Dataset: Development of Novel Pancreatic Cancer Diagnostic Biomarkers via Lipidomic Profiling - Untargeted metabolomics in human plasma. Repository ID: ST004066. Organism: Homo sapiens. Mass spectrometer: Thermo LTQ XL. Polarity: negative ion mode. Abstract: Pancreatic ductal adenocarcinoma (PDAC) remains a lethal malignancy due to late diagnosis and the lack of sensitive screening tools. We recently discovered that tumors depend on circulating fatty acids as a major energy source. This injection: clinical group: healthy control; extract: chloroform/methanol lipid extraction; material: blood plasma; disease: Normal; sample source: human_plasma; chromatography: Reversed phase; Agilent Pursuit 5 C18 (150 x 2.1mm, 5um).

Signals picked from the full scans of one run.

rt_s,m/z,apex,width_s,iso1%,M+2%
1050,191.9,7.4e4,30,-,-
1052,170.8,8.3e4,5,-,-
1053,232.9,1.1e5,67,-,-
1054,166.9,5.5e4,7,-,-
1060,91.0,2.5e5,4,-,-
1075,91.0,1.7e6,4,-,-
1075,147.0,2.2e5,47,-,-
1075,119.9,1.8e5,42,-,-
1075,62.0,1.0e5,8,-,-
1075,205.0,8.5e4,29,-,-
1088,91.0,1.3e6,3,-,-
1095,91.0,1.3e6,3,-,-
1106,173.1,5.3e4,9,-,-
1106,91.0,8.1e5,12,-,-
1110,205.0,6.2e4,11,-,-
1112,91.0,7.4e5,3,-,-
1113,205.0,5.4e4,5,-,-
1117,173.1,4.7e4,6,-,-
1121,91.0,9.4e5,8,-,-
1122,205.0,5.1e4,5,-,-
1123,89.0,8.6e4,16,-,-
1127,91.0,4.9e5,2,-,-
1134,173.1,6.0e4,3,-,-
1148,91.0,1.3e6,5,-,-
1148,89.0,9.5e4,19,-,-
1170,91.0,9.7e5,5,-,-
1182,91.0,9.1e5,4,-,-
1193,173.1,5.8e4,6,-,-
1193,157.0,5.2e4,7,-,-
1197,91.0,1.8e6,3,-,-
